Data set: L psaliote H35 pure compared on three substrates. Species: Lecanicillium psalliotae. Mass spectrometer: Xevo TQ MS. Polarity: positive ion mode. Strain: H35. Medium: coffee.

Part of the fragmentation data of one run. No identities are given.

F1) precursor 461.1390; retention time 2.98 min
(444.147 100%);(443.185 79%);(446.184 69%);(446.139 62%);(445.161 62%);(444.181 55%);(446.113 54%);(443.128 48%);(443.227 39%);(445.214 38%);(442.213 38%);(442.153 34%);(428.164 34%);(414.223 32%);(419.143 32%);(444.215 32%);(445.131 27%);(415.166 27%)

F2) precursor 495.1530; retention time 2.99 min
(163.039 100%);(319.081 64%);(477.167 46%);(145.030 33%);(476.197 28%);(135.043 28%);(476.130 26%);(480.195 23%);(478.176 21%);(451.200 21%);(478.146 20%);(479.164 18%);(242.116 16%);(117.032 16%);(479.198 15%);(480.222 15%);(438.153 15%);(459.196 14%)

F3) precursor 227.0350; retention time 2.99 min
(185.071 100%);(209.071 100%);(198.092 54%);(183.057 28%);(210.074 21%)

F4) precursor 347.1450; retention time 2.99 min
(147.045 100%);(161.060 26%);(293.156 12%);(148.047 10%);(311.163 9%);(329.173 8%);(328.118 8%);(329.144 7%);(330.135 7%);(332.152 6%);(331.118 6%);(332.117 6%);(333.127 5%);(330.178 5%);(255.138 5%);(275.142 5%);(329.104 4%);(328.143 4%)

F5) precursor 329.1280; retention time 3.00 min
(315.193 100%);(312.123 77%);(313.110 63%);(270.115 53%);(310.110 51%);(300.122 48%);(314.103 47%);(311.163 41%);(314.136 39%);(268.099 39%);(293.146 38%);(312.156 35%);(272.126 33%);(293.162 33%);(193.096 31%);(285.125 30%);(297.184 27%);(237.127 24%)

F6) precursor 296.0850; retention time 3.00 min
(296.087 100%);(216.957 27%);(269.080 20%);(257.983 16%);(281.129 13%);(280.097 12%);(256.098 12%);(281.191 11%);(215.059 11%);(252.103 11%);(268.095 10%);(282.142 9%);(282.112 9%);(270.115 9%);(282.084 9%);(254.119 9%);(280.132 8%);(254.082 8%)

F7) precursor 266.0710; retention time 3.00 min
(237.101 100%);(240.101 97%);(250.088 62%);(241.094 56%);(226.085 51%);(252.100 40%);(238.126 38%);(250.067 38%);(251.078 35%);(239.113 34%);(242.085 32%);(223.076 32%);(237.082 32%);(251.118 30%);(224.079 30%);(211.077 30%);(249.106 28%);(238.086 28%)

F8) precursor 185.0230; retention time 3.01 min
(159.095 100%);(129.071 73%);(160.079 70%);(169.061 50%);(141.072 48%);(167.069 47%);(169.079 46%);(158.090 45%);(142.069 45%);(159.076 43%);(185.022 42%);(171.075 40%);(145.025 39%);(161.063 37%);(146.062 36%);(183.083 34%);(156.075 33%);(127.052 33%)

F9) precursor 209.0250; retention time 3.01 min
(181.065 100%);(184.073 88%);(193.065 71%);(183.079 69%);(169.069 68%);(183.093 68%);(194.077 65%);(197.090 64%);(193.085 63%);(195.081 61%);(167.067 61%);(184.095 54%);(180.083 54%);(163.125 53%);(181.083 52%);(191.034 51%);(166.058 45%);(182.084 45%)

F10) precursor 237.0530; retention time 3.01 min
(237.057 100%);(195.090 65%);(209.108 32%);(197.074 28%);(210.094 27%);(221.078 27%);(218.080 26%);(211.080 21%);(211.097 19%);(222.070 19%);(177.102 19%);(212.077 18%);(167.055 18%);(224.097 16%);(196.089 16%);(212.105 16%);(212.065 16%);(220.097 15%)

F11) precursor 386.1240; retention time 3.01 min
(368.147 100%);(369.145 90%);(367.128 67%);(368.113 61%);(192.098 59%);(367.168 59%);(370.112 57%);(326.108 54%);(371.115 49%);(325.128 47%);(341.148 45%);(371.172 40%);(370.155 40%);(370.171 37%);(328.118 35%);(344.149 34%);(343.141 32%);(368.168 31%)

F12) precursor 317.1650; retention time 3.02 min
(299.200 100%);(300.116 38%);(300.199 33%);(299.103 33%);(299.142 32%);(298.106 27%);(301.109 25%);(302.140 22%);(274.109 18%);(273.120 15%);(274.148 14%);(258.108 13%);(149.096 13%);(204.102 13%);(300.139 13%);(257.130 12%);(300.087 12%);(298.145 11%)

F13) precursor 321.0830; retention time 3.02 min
(306.105 100%);(302.140 73%);(304.123 54%);(303.123 53%);(293.124 52%);(302.106 51%);(179.119 48%);(249.083 47%);(282.118 45%);(306.130 41%);(261.122 41%);(242.084 38%);(296.125 38%);(275.138 37%);(274.093 34%);(304.103 34%);(244.094 34%);(306.073 34%)

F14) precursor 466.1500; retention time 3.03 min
(466.150 100%);(448.164 22%);(447.168 14%);(450.142 13%);(451.159 12%);(448.197 12%);(449.126 11%);(450.209 10%);(450.167 10%);(449.197 10%);(421.142 10%);(449.170 9%);(451.192 8%);(448.130 8%);(421.177 7%);(450.190 7%);(408.145 7%);(387.153 7%)

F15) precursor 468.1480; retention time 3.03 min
(450.164 100%);(369.238 54%);(453.164 53%);(451.189 52%);(452.163 51%);(436.148 33%);(449.177 31%);(451.145 31%);(449.134 30%);(449.203 28%);(452.189 25%);(452.211 24%);(407.156 22%);(424.165 22%);(390.134 20%);(449.160 20%);(422.176 19%);(450.121 18%)

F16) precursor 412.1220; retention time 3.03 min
(396.148 100%);(394.166 90%);(394.133 66%);(396.182 61%);(393.146 60%);(395.125 55%);(397.137 48%);(368.148 42%);(393.173 42%);(367.168 39%);(395.155 38%);(366.167 37%);(396.119 36%);(380.155 35%);(367.133 32%);(352.124 32%);(382.138 30%);(256.112 30%)

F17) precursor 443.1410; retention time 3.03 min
(426.156 100%);(424.179 86%);(428.237 63%);(428.142 54%);(426.194 44%);(425.171 41%);(427.185 35%);(428.184 34%);(425.138 30%);(424.142 29%);(384.146 29%);(427.155 29%);(425.108 27%);(400.153 26%);(414.163 25%);(384.182 24%);(402.149 23%);(425.192 22%)

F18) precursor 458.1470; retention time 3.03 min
(458.141 100%);(442.154 37%);(440.147 28%);(442.193 25%);(440.180 24%);(441.112 24%);(285.124 22%);(440.208 18%);(441.209 17%);(441.149 16%);(443.165 16%);(441.175 15%);(439.165 15%);(440.241 14%);(443.148 13%);(244.099 13%);(439.097 12%);(443.194 12%)

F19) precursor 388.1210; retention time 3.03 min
(388.121 100%);(372.145 25%);(369.137 24%);(373.119 22%);(371.168 21%);(346.148 21%);(372.120 21%);(370.164 18%);(370.120 18%);(373.165 17%);(371.115 14%);(372.186 14%);(310.111 13%);(370.137 13%);(345.141 13%);(328.126 11%);(343.114 11%);(328.163 11%)

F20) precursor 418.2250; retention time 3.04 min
(358.236 100%);(376.247 82%);(359.239 20%);(377.254 16%);(400.171 12%);(402.148 10%);(400.141 9%);(401.154 9%);(399.160 6%);(403.161 6%);(374.145 6%);(340.225 6%);(404.105 5%);(375.168 5%);(402.128 5%);(402.190 5%);(400.110 5%);(359.153 5%)

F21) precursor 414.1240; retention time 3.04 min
(414.128 100%);(396.143 63%);(398.158 31%);(386.229 24%);(398.128 23%);(395.137 21%);(397.131 21%);(399.132 20%);(382.121 20%);(396.173 19%);(399.191 17%);(399.107 15%);(358.233 15%);(397.160 14%);(376.246 13%);(256.120 13%);(354.124 13%);(400.123 12%)

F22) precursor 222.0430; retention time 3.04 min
(222.045 100%);(196.077 84%);(203.080 75%);(181.070 57%);(204.062 55%);(197.083 53%);(206.080 48%);(194.096 41%);(183.033 36%);(184.076 36%);(180.085 30%);(205.068 30%);(206.053 29%);(207.094 29%);(197.063 29%);(208.075 28%);(198.088 25%);(182.065 24%)

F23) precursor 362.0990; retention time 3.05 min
(362.097 100%);(343.165 61%);(346.146 40%);(345.138 40%);(346.113 38%);(334.108 34%);(344.168 33%);(347.142 31%);(344.132 31%);(317.148 30%);(318.166 27%);(347.119 27%);(343.133 27%);(319.106 22%);(345.110 21%);(348.118 21%);(344.106 20%);(283.133 19%)

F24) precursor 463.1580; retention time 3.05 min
(447.161 100%);(446.160 88%);(448.153 65%);(446.126 57%);(444.193 41%);(448.188 40%);(445.177 35%);(419.165 32%);(444.152 25%);(404.116 25%);(445.144 24%);(445.201 23%);(444.129 22%);(430.164 22%);(448.221 20%);(406.135 19%);(445.116 19%);(418.162 19%)

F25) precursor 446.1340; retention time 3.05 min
(428.139 100%);(429.172 93%);(430.137 84%);(430.165 75%);(429.137 69%);(427.153 69%);(428.177 66%);(431.191 50%);(431.157 49%);(402.186 42%);(430.189 39%);(427.196 36%);(431.133 34%);(401.107 33%);(429.108 32%);(431.093 31%);(255.062 30%);(430.214 30%)

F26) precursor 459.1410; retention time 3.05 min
(442.176 100%);(441.145 82%);(444.146 54%);(443.171 48%);(443.139 45%);(442.127 35%);(432.207 32%);(440.189 31%);(430.127 30%);(401.154 29%);(398.112 29%);(444.170 28%);(440.167 27%);(442.148 27%);(398.164 26%);(285.114 25%);(441.208 25%);(412.146 24%)

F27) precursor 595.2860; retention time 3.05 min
(386.232 100%);(414.227 33%);(578.207 23%);(396.215 22%);(387.239 22%);(595.292 18%);(580.182 18%);(415.225 12%);(577.221 9%);(388.244 8%);(579.253 8%);(579.213 8%);(577.292 7%);(580.270 6%);(577.174 6%);(578.159 6%);(566.199 6%);(255.068 6%)

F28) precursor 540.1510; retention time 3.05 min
(522.293 100%);(521.177 65%);(522.192 49%);(525.216 48%);(524.154 42%);(523.179 41%);(524.199 40%);(522.153 32%);(507.155 31%);(163.038 30%);(405.143 29%);(494.161 25%);(348.082 25%);(497.158 24%);(523.302 23%);(220.106 20%);(377.090 19%);(307.102 19%)

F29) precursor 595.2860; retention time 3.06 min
(386.229 100%);(579.185 82%);(580.205 64%);(414.234 54%);(577.233 50%);(414.215 40%);(578.267 35%);(387.231 35%);(579.241 34%);(415.224 33%);(396.222 33%);(576.221 31%);(163.040 29%);(576.187 29%);(553.128 29%);(577.192 28%);(578.205 27%);(177.056 27%)

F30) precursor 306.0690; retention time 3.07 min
(306.067 100%);(291.087 91%);(288.081 75%);(246.111 63%);(292.090 52%);(259.150 46%);(288.121 45%);(264.105 43%);(279.072 40%);(261.121 39%);(287.114 38%);(290.079 37%);(266.089 37%);(290.118 36%);(290.098 36%);(291.115 35%);(280.128 35%);(289.124 34%)
